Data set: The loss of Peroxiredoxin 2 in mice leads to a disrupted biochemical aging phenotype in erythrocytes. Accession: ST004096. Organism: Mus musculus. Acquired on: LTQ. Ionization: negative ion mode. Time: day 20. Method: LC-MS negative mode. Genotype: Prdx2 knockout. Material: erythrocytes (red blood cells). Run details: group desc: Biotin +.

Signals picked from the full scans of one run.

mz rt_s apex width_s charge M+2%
472.7 36 2.1e3 3 - -
552.1 36 1.9e3 3 - -
781.1 36 1.7e3 4 - -
725.5 36 1.6e3 2 - -
330.8 36 1.4e3 12 - -
200.2 36 1.4e3 11 - -
627.0 36 1.4e3 3 - -
603.7 37 9.8e3 2 - -
252.5 37 7.6e3 2 - -
562.3 37 6.8e3 4 - -
701.7 37 6.7e3 2 - -
529.9 37 3.9e3 2 - -
190.3 37 3.5e3 5 - -
582.5 37 3.3e3 3 - -
387.0 37 3.3e3 3 - -
839.9 37 3.2e3 2 - -
553.9 37 2.9e3 2 - -
627.7 37 2.7e3 3 - -
647.8 37 2.6e3 3 - -
404.3 37 2.5e3 5 - -
500.5 37 2.2e3 2 - -
356.1 37 2.2e3 3 - -
755.6 37 2.1e3 2 - -
288.0 37 1.9e3 3 - -
584.6 37 1.8e3 3 - -
680.4 37 1.7e3 2 - -
758.2 37 1.5e3 3 - -
484.6 37 1.5e3 3 - -
585.8 37 1.1e4 3 - -
282.2 37 6.2e3 2 - -
718.6 37 2.5e3 3 - -
232.1 37 2.0e3 5 - -
660.2 37 1.6e3 3 - -
814.8 37 1.4e3 3 - -
790.9 37 1.3e3 2 - -
391.7 38 5.5e3 3 - -
214.5 38 5.1e3 2 - -
177.0 38 4.5e3 5 - -
760.4 38 4.0e3 2 - -
598.7 38 3.7e3 2 - -
